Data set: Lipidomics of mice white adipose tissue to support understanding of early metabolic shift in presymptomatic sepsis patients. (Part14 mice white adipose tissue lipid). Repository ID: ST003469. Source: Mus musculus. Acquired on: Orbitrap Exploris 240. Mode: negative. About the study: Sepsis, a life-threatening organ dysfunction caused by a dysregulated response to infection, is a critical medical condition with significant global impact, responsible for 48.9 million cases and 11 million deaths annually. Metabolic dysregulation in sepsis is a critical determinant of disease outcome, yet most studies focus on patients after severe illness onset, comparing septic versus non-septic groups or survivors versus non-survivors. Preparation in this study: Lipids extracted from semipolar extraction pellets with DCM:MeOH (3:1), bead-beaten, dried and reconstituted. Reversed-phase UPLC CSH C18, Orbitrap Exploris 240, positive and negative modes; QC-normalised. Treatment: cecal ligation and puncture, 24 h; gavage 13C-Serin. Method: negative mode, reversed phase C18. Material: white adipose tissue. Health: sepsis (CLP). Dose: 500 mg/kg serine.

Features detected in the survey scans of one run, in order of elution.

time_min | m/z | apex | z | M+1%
9.47 | 804.498 | 6.0e5 | 1 | 49
9.47 | 995.503 | 4.9e5 | - | -
9.49 | 1010.558 | 2.3e5 | 1 | 35
9.50 | 874.569 | 5.4e5 | - | -
9.50 | 918.554 | 3.4e5 | - | -
9.51 | 727.108 | 9.5e5 | 1 | 69
9.51 | 795.551 | 5.9e5 | - | -
9.51 | 856.537 | 5.1e5 | 1 | 55
9.51 | 951.511 | 1.6e5 | - | -
9.51 | 863.163 | 1.5e5 | - | -
9.52 | 907.207 | 8.4e5 | 1 | 86
9.52 | 990.166 | 5.1e5 | 1 | 92
9.52 | 961.211 | 3.8e5 | 1 | 77
9.52 | 797.550 | 2.1e5 | - | -
9.52 | 890.199 | 1.8e5 | - | -
9.53 | 731.105 | 1.4e5 | - | -
9.54 | 821.565 | 4.8e5 | 1 | 51
9.54 | 980.137 | 3.2e5 | 1 | 81
9.55 | 750.543 | 5.4e5 | 1 | 49
9.55 | 921.151 | 3.0e5 | 1 | 86
9.55 | 862.532 | 2.9e5 | 1 | 41
9.55 | 761.531 | 2.2e5 | 1 | 34
9.55 | 889.196 | 1.9e5 | - | -
9.55 | 924.507 | 1.9e5 | 1 | 50
9.55 | 891.193 | 1.4e5 | 1 | 67
9.56 | 1002.520 | 6.0e5 | - | -
9.56 | 554.515 | 5.3e5 | 1 | 39
9.56 | 940.550 | 5.2e5 | 1 | 52
9.56 | 736.528 | 4.5e5 | 1 | 55
9.56 | 875.144 | 2.1e5 | 1 | 84
9.56 | 592.489 | 2.0e5 | - | -
9.56 | 801.127 | 1.9e5 | 1 | 64
9.57 | 699.438 | 3.3e5 | 1 | 47
9.57 | 1065.495 | 1.4e5 | 1 | 39
9.58 | 235.926 | 8.5e5 | - | -
9.58 | 221.025 | 7.7e5 | - | -
9.58 | 239.949 | 5.9e5 | - | -
9.58 | 225.897 | 5.1e5 | - | -
9.58 | 689.408 | 2.9e5 | 1 | 48
9.58 | 205.988 | 2.7e5 | - | -
9.58 | 231.932 | 2.6e5 | - | -
9.58 | 239.903 | 2.0e5 | - | -
9.58 | 241.947 | 1.9e5 | - | -
9.58 | 227.894 | 1.7e5 | - | -
9.58 | 595.099 | 1.5e5 | - | -
9.58 | 352.854 | 1.4e5 | - | -
9.59 | 590.492 | 6.8e5 | 1 | 33
9.59 | 760.528 | 3.9e5 | - | -
9.59 | 913.582 | 1.8e5 | - | -
9.59 | 981.224 | 1.5e5 | 1 | 98
9.60 | 617.511 | 2.6e5 | 1 | 37
9.62 | 668.508 | 8.2e5 | 1 | 38
9.65 | 652.473 | 5.7e5 | 1 | 39
9.65 | 536.504 | 2.6e5 | 1 | 38
9.66 | 724.528 | 9.4e5 | 1 | 46
9.67 | 661.369 | 5.4e5 | 1 | 42
9.67 | 810.526 | 1.8e5 | - | -
9.67 | 924.585 | 1.5e5 | - | -
9.67 | 906.556 | 1.4e5 | - | -
9.69 | 984.549 | 4.8e5 | - | -
9.69 | 1045.518 | 1.7e5 | - | -
9.69 | 1013.087 | 1.6e5 | - | -
9.70 | 922.578 | 8.8e5 | - | -
9.70 | 844.562 | 3.0e5 | 1 | 52
9.70 | 1088.127 | 2.5e5 | 1 | 59
9.70 | 600.501 | 2.3e5 | - | -
9.70 | 1052.535 | 1.9e5 | - | -
9.71 | 1085.128 | 3.9e5 | 1 | 95
9.71 | 847.581 | 1.8e5 | - | -
9.72 | 985.552 | 2.6e5 | 1 | 36
9.72 | 1021.518 | 1.5e5 | - | -
9.73 | 899.581 | 6.1e5 | 1 | 36
9.73 | 858.526 | 6.1e5 | 1 | 57
9.73 | 923.582 | 4.6e5 | - | -
9.73 | 920.496 | 3.6e5 | 1 | 60
9.73 | 882.552 | 1.8e5 | - | -
9.73 | 593.122 | 1.7e5 | 1 | 53
9.73 | 726.624 | 1.7e5 | - | -
9.75 | 820.563 | 4.1e5 | - | -
9.75 | 990.566 | 2.0e5 | 1 | 45
9.75 | 1014.089 | 1.7e5 | 1 | 95
9.75 | 461.116 | 1.6e5 | - | -
9.75 | 926.514 | 1.4e5 | - | -
9.76 | 960.549 | 6.5e5 | 1 | 56
9.76 | 686.513 | 3.4e5 | 1 | 44
9.76 | 914.550 | 1.6e5 | 1 | 73
9.77 | 1028.536 | 2.9e5 | 1 | 56
9.77 | 966.564 | 2.8e5 | 1 | 47
9.77 | 988.484 | 1.8e5 | - | -
9.78 | 1090.508 | 1.5e5 | - | -
9.80 | 346.018 | 1.7e5 | - | -
9.83 | 816.554 | 2.0e5 | 1 | 60
9.84 | 880.606 | 9.3e5 | 1 | 57
9.84 | 210.950 | 7.1e5 | - | -
9.84 | 256.955 | 5.6e5 | - | -
9.84 | 612.520 | 3.2e5 | 1 | 33
9.84 | 690.508 | 2.6e5 | 1 | 45
9.84 | 680.508 | 1.6e5 | 1 | 41
9.86 | 736.528 | 9.4e5 | 1 | 48
9.88 | 775.549 | 2.3e5 | 1 | 48
9.88 | 1028.160 | 1.4e5 | - | -
9.89 | 1072.166 | 2.7e5 | 1 | 92
9.91 | 698.513 | 9.3e5 | 1 | 41
9.92 | 1071.166 | 2.6e5 | - | -
9.93 | 793.553 | 4.3e5 | - | -
9.98 | 231.918 | 2.1e5 | - | -
10.02 | 816.515 | 1.5e5 | 1 | 52
10.04 | 983.205 | 1.5e5 | 1 | 99
10.05 | 766.539 | 4.8e5 | 1 | 52
10.05 | 743.139 | 2.0e5 | - | -
10.05 | 745.138 | 1.4e5 | 1 | 40
10.07 | 608.526 | 2.6e5 | - | -
10.08 | 744.139 | 1.6e5 | - | -
10.08 | 985.205 | 1.4e5 | - | -
10.09 | 838.596 | 4.9e5 | 1 | 53
10.10 | 555.384 | 4.8e5 | 1 | 44
10.10 | 595.100 | 1.6e5 | 1 | 58
10.11 | 724.528 | 1.0e6 | 1 | 46
10.11 | 820.562 | 3.0e5 | 1 | 57
10.11 | 1028.536 | 2.4e5 | 1 | 65
10.11 | 966.565 | 2.3e5 | 1 | 51
10.11 | 792.575 | 1.8e5 | - | -
10.11 | 847.580 | 1.4e5 | 1 | 50
10.13 | 803.105 | 3.8e5 | - | -
10.13 | 626.537 | 1.7e5 | 1 | 44
10.14 | 875.144 | 9.0e5 | 1 | 80
10.14 | 898.578 | 8.6e5 | 1 | 50
10.14 | 960.548 | 4.5e5 | 1 | 63
10.15 | 805.103 | 2.6e5 | 1 | 48
10.17 | 229.874 | 2.9e5 | - | -
10.19 | 742.619 | 1.7e5 | 1 | 55
10.19 | 800.485 | 1.5e5 | 1 | 82
10.20 | 846.481 | 7.8e5 | 1 | 50
10.20 | 1434.055 | 1.8e5 | 1 | 87
10.20 | 814.490 | 1.8e5 | 1 | 48
10.21 | 914.468 | 3.8e5 | 1 | 49
10.21 | 852.497 | 3.1e5 | 1 | 52
10.21 | 774.482 | 2.1e5 | - | -
10.22 | 856.606 | 7.9e5 | - | -
10.22 | 299.002 | 2.9e5 | - | -
10.23 | 494.106 | 2.0e5 | - | -
10.23 | 861.446 | 1.8e5 | - | -
10.24 | 512.166 | 2.7e5 | - | -
10.24 | 492.109 | 2.1e5 | - | -
10.24 | 976.439 | 2.0e5 | 1 | 45
10.24 | 862.452 | 1.6e5 | - | -
10.24 | 982.456 | 1.5e5 | 1 | 50
10.25 | 857.609 | 4.0e5 | - | -
10.25 | 502.138 | 3.6e5 | 1 | 27
10.25 | 953.122 | 1.7e5 | 1 | 96
10.25 | 308.908 | 1.5e5 | - | -
10.27 | 217.866 | 3.3e5 | - | -
10.28 | 215.868 | 4.9e5 | - | -
10.28 | 229.921 | 3.1e5 | - | -
10.28 | 271.921 | 2.0e5 | - | -
10.28 | 263.889 | 1.9e5 | - | -
10.30 | 219.845 | 9.4e5 | - | -
10.30 | 205.840 | 4.6e5 | - | -
10.31 | 221.842 | 6.2e5 | - | -
10.31 | 341.049 | 1.5e5 | - | -
10.32 | 207.837 | 5.2e5 | - | -
10.32 | 261.892 | 2.7e5 | - | -
10.32 | 255.822 | 2.1e5 | - | -
10.32 | 209.834 | 1.8e5 | - | -
10.32 | 733.547 | 1.8e5 | - | -
10.34 | 736.528 | 5.8e5 | 1 | 47
10.34 | 257.819 | 2.0e5 | - | -
10.37 | 936.110 | 2.2e5 | 1 | 76
10.38 | 766.344 | 3.6e5 | 1 | 40
10.40 | 762.566 | 8.0e5 | 1 | 49
10.40 | 1085.127 | 3.0e5 | 1 | 104
10.40 | 820.156 | 1.7e5 | 1 | 53
10.40 | 932.106 | 1.5e5 | 1 | 78
10.40 | 789.614 | 1.4e5 | - | -
10.41 | 757.447 | 2.3e5 | - | -
10.41 | 760.310 | 2.2e5 | 1 | 39
10.41 | 727.107 | 1.4e5 | - | -
10.42 | 756.314 | 6.1e5 | 1 | 51
10.42 | 817.157 | 5.1e5 | 1 | 74
10.42 | 907.207 | 4.3e5 | 1 | 84
10.42 | 685.485 | 2.4e5 | - | -
10.42 | 768.342 | 2.3e5 | 1 | 66
10.42 | 461.116 | 1.6e5 | - | -
10.43 | 971.512 | 1.5e5 | - | -
10.44 | 1087.425 | 1.6e5 | - | -
10.45 | 911.462 | 2.7e5 | - | -
10.45 | 1094.442 | 2.2e5 | - | -
10.45 | 421.226 | 1.6e5 | - | -
10.45 | 758.451 | 1.4e5 | - | -
10.46 | 224.027 | 6.5e5 | - | -
10.46 | 872.496 | 3.2e5 | - | -
10.46 | 1113.149 | 2.9e5 | - | -
10.46 | 1122.176 | 2.8e5 | - | -
10.46 | 759.314 | 2.5e5 | - | -
10.46 | 880.521 | 2.2e5 | 1 | 70
10.46 | 957.465 | 2.1e5 | 1 | 59
10.46 | 203.082 | 2.1e5 | - | -
10.46 | 928.514 | 2.1e5 | - | -
10.46 | 913.476 | 1.5e5 | - | -
10.46 | 888.468 | 1.5e5 | - | -
10.46 | 1071.145 | 1.4e5 | - | -
10.46 | 970.500 | 1.4e5 | - | -
10.47 | 964.483 | 6.3e5 | 1 | 53
10.47 | 1051.249 | 6.2e5 | 1 | 85
10.47 | 902.513 | 5.6e5 | 1 | 45
10.47 | 1174.151 | 3.9e5 | 1 | 106
10.47 | 824.497 | 3.5e5 | 1 | 52
10.47 | 864.506 | 3.5e5 | 1 | 55
10.47 | 1026.451 | 3.3e5 | - | -
10.47 | 850.500 | 2.6e5 | 1 | 82
10.47 | 792.573 | 2.3e5 | - | -
10.47 | 1112.147 | 2.3e5 | - | -
10.47 | 1144.084 | 2.2e5 | 1 | 82
10.47 | 1139.233 | 1.7e5 | - | -
10.47 | 1050.251 | 1.5e5 | - | -
10.47 | 1153.131 | 1.4e5 | - | -
10.48 | 240.058 | 9.8e5 | 1 | 11
10.48 | 297.047 | 8.8e5 | - | -
10.48 | 241.056 | 7.2e5 | - | -
10.48 | 1166.120 | 5.3e5 | 1 | 83
10.48 | 225.025 | 5.2e5 | - | -
10.48 | 203.087 | 4.9e5 | - | -
10.48 | 1032.470 | 2.3e5 | 1 | 61
10.48 | 886.479 | 2.0e5 | - | -
10.48 | 1103.119 | 1.6e5 | - | -
10.49 | 897.500 | 7.3e5 | 1 | 34
10.49 | 770.551 | 2.0e5 | - | -
10.49 | 878.513 | 1.5e5 | 1 | 51
10.49 | 1095.444 | 1.4e5 | - | -
10.49 | 892.482 | 1.4e5 | - | -
10.49 | 1102.117 | 1.4e5 | - | -
10.50 | 912.467 | 3.0e5 | - | -
10.50 | 203.074 | 1.7e5 | - | -
10.50 | 940.483 | 1.7e5 | 1 | 64
10.50 | 829.534 | 1.6e5 | 1 | 53
10.50 | 1182.128 | 1.5e5 | 1 | 73
10.50 | 1140.230 | 1.4e5 | 1 | 61
10.50 | 1137.246 | 1.4e5 | - | -
10.50 | 980.457 | 1.4e5 | - | -
10.51 | 810.525 | 5.1e5 | 1 | 46
10.51 | 389.094 | 4.2e5 | 1 | 23
10.51 | 1123.177 | 2.8e5 | - | -
10.51 | 316.076 | 2.1e5 | - | -
10.51 | 886.578 | 2.0e5 | - | -
10.51 | 298.047 | 1.9e5 | - | -
10.51 | 1025.109 | 1.8e5 | 3 | 132
10.51 | 1025.143 | 1.7e5 | - | -
10.52 | 1100.214 | 4.4e5 | 1 | 49
10.52 | 1164.122 | 4.2e5 | 1 | 102
10.52 | 1142.086 | 3.0e5 | 1 | 100
10.52 | 745.548 | 2.3e5 | - | -
10.52 | 1130.173 | 1.9e5 | - | -
10.52 | 1140.086 | 1.7e5 | 1 | 94
10.52 | 1146.086 | 1.6e5 | - | -
10.54 | 904.517 | 1.6e5 | - | -
10.55 | 1138.240 | 1.7e5 | - | -
10.56 | 873.500 | 1.8e5 | - | -
10.57 | 595.101 | 2.1e5 | 1 | 61
10.58 | 750.544 | 5.9e5 | 1 | 48
10.59 | 581.526 | 1.6e5 | 1 | 37
10.60 | 840.612 | 7.3e5 | 1 | 56
10.60 | 1025.168 | 2.4e5 | - | -
10.60 | 860.541 | 1.6e5 | 1 | 51
10.67 | 893.155 | 3.3e5 | 1 | 80
10.67 | 1011.200 | 2.1e5 | 1 | 90
10.68 | 683.442 | 2.9e5 | 1 | 42
10.68 | 875.144 | 1.5e5 | 1 | 84
10.68 | 896.154 | 1.4e5 | - | -
10.70 | 601.516 | 9.2e5 | 1 | 40
10.70 | 663.385 | 5.6e5 | 1 | 43
10.70 | 673.414 | 4.9e5 | 1 | 43
10.71 | 652.513 | 9.0e5 | 1 | 42
10.71 | 965.194 | 3.3e5 | 1 | 87
10.71 | 895.154 | 2.6e5 | - | -
10.71 | 856.564 | 1.7e5 | - | -
10.71 | 699.362 | 1.4e5 | 1 | 39
10.72 | 654.489 | 1.4e5 | 1 | 39
10.74 | 898.578 | 1.7e5 | 1 | 55
10.75 | 694.299 | 1.8e5 | - | -
10.75 | 696.296 | 1.8e5 | 1 | 41
10.75 | 341.049 | 1.6e5 | - | -
10.78 | 704.327 | 1.5e5 | - | -
10.80 | 868.605 | 1.6e5 | 1 | 50
10.83 | 626.536 | 1.4e5 | 1 | 46
10.87 | 880.606 | 2.0e5 | 1 | 53
10.87 | 744.140 | 1.5e5 | - | -
10.89 | 810.526 | 3.2e5 | 1 | 55
10.90 | 842.590 | 2.4e5 | 1 | 61
10.90 | 786.369 | 2.0e5 | 1 | 55
10.91 | 776.340 | 3.9e5 | 1 | 48
10.91 | 743.139 | 2.2e5 | - | -
10.91 | 872.498 | 2.2e5 | 1 | 48
10.92 | 856.607 | 1.1e6 | 1 | 56
10.93 | 886.578 | 2.2e5 | - | -
10.95 | 845.641 | 2.3e5 | 1 | 53
10.95 | 953.122 | 1.9e5 | 1 | 86
10.97 | 225.897 | 3.4e5 | - | -
10.98 | 886.518 | 1.7e5 | 1 | 50
10.98 | 241.946 | 1.4e5 | - | -
10.99 | 880.501 | 3.9e5 | 1 | 53
11.00 | 818.532 | 6.1e5 | 1 | 51
11.00 | 784.327 | 1.6e5 | 1 | 46
11.00 | 782.329 | 1.5e5 | - | -
11.01 | 948.489 | 1.9e5 | 1 | 68
11.01 | 724.528 | 1.6e5 | 1 | 52
11.02 | 1071.167 | 3.0e5 | 1 | 100
11.02 | 904.503 | 1.4e5 | 1 | 56
11.03 | 666.312 | 5.1e5 | 1 | 39
11.03 | 660.277 | 3.5e5 | 1 | 34
11.03 | 653.442 | 2.4e5 | 1 | 36
11.04 | 656.283 | 1.0e6 | 1 | 35
11.04 | 842.531 | 2.2e5 | 1 | 50
11.05 | 585.454 | 3.1e5 | 1 | 38
11.06 | 659.283 | 3.7e5 | - | -
11.06 | 657.416 | 1.8e5 | 1 | 42
11.11 | 790.596 | 7.1e5 | - | -
11.13 | 229.921 | 3.5e5 | - | -
11.13 | 231.918 | 2.4e5 | - | -
11.14 | 664.309 | 3.2e5 | - | -
11.15 | 1025.161 | 6.5e5 | 1 | 95
11.16 | 791.599 | 3.6e5 | 1 | 32
11.19 | 844.606 | 1.7e5 | - | -
11.22 | 700.528 | 8.2e5 | 1 | 44
11.23 | 868.606 | 1.9e5 | 1 | 57
11.30 | 776.556 | 4.5e5 | 1 | 49
11.32 | 1071.167 | 2.2e5 | 1 | 99
11.32 | 730.539 | 1.5e5 | - | -
11.34 | 729.473 | 2.2e5 | - | -
11.35 | 674.513 | 8.4e5 | 1 | 42
11.35 | 742.343 | 7.5e5 | 1 | 49
11.35 | 304.914 | 6.2e5 | - | -
11.35 | 736.309 | 5.2e5 | 1 | 42
11.36 | 661.486 | 6.1e5 | 1 | 41
11.36 | 682.298 | 3.1e5 | 1 | 37
11.36 | 660.489 | 1.4e5 | - | -
11.37 | 733.447 | 3.2e5 | 1 | 47
11.38 | 743.138 | 8.7e5 | 1 | 74
11.38 | 745.343 | 2.3e5 | 1 | 54
11.40 | 626.536 | 5.3e5 | 1 | 39
11.40 | 616.507 | 2.3e5 | 1 | 43
11.42 | 996.077 | 1.9e5 | 1 | 83
11.43 | 871.654 | 4.4e5 | 1 | 52
11.52 | 658.299 | 3.0e5 | 1 | 38
11.56 | 888.622 | 2.0e5 | - | -
11.62 | 758.330 | 2.8e5 | 1 | 50
11.63 | 768.359 | 1.8e5 | 1 | 51
11.64 | 836.501 | 2.8e5 | 1 | 46
11.65 | 770.521 | 1.4e5 | - | -
11.66 | 768.515 | 9.2e5 | - | -
11.66 | 844.607 | 1.9e5 | - | -
11.66 | 798.492 | 1.4e5 | - | -
11.67 | 898.470 | 3.6e5 | 1 | 48
11.67 | 960.443 | 1.8e5 | 1 | 46
11.68 | 830.486 | 5.8e5 | 1 | 51
11.68 | 217.866 | 3.9e5 | - | -
11.69 | 769.518 | 4.2e5 | - | -
11.69 | 504.135 | 2.5e5 | 1 | 28
11.69 | 512.166 | 2.4e5 | 1 | 30
11.71 | 492.109 | 2.6e5 | 1 | 33
11.71 | 758.486 | 1.8e5 | - | -
11.71 | 966.456 | 1.4e5 | - | -
11.72 | 792.554 | 7.1e5 | 1 | 56
11.72 | 502.138 | 3.8e5 | - | -
11.75 | 730.538 | 5.1e5 | 1 | 44
11.78 | 682.299 | 2.7e5 | - | -
11.79 | 1025.161 | 4.9e5 | 1 | 97
11.79 | 684.294 | 2.3e5 | 1 | 38
11.86 | 219.845 | 9.3e5 | - | -
11.88 | 257.819 | 2.2e5 | - | -
11.89 | 882.622 | 7.4e5 | 1 | 57
11.89 | 948.488 | 1.6e5 | 1 | 50
11.90 | 880.501 | 2.7e5 | 1 | 51
11.90 | 886.518 | 1.4e5 | 1 | 53
11.91 | 818.531 | 4.5e5 | 1 | 50
11.91 | 734.330 | 2.2e5 | 1 | 42
11.92 | 221.842 | 6.4e5 | - | -
11.92 | 255.822 | 2.2e5 | - | -
12.00 | 803.628 | 4.4e5 | 1 | 49
12.03 | 776.559 | 5.2e5 | 1 | 52
12.03 | 829.643 | 3.2e5 | 1 | 59
12.03 | 794.530 | 1.4e5 | 1 | 54
12.05 | 727.547 | 7.3e5 | 1 | 28
12.06 | 780.554 | 2.6e5 | 1 | 49
12.06 | 1016.197 | 1.5e5 | 1 | 46
12.07 | 764.559 | 2.4e5 | 1 | 50
12.07 | 1029.192 | 1.6e5 | - | -
12.08 | 965.194 | 3.3e5 | 1 | 97
12.08 | 893.155 | 2.6e5 | 1 | 79
12.08 | 1079.187 | 2.2e5 | 1 | 98
12.08 | 1030.191 | 1.7e5 | 1 | 55
12.10 | 708.314 | 1.5e5 | - | -
12.14 | 874.578 | 2.2e5 | 1 | 45
12.15 | 692.327 | 2.8e5 | 1 | 48
12.15 | 686.293 | 1.8e5 | 1 | 38
12.17 | 682.298 | 6.5e5 | 1 | 37
12.17 | 611.470 | 2.0e5 | 1 | 33
12.19 | 1027.160 | 4.6e5 | 1 | 64
12.20 | 1025.161 | 5.2e5 | - | -
12.21 | 862.303 | 1.5e5 | - | -
12.22 | 1026.162 | 5.5e5 | - | -
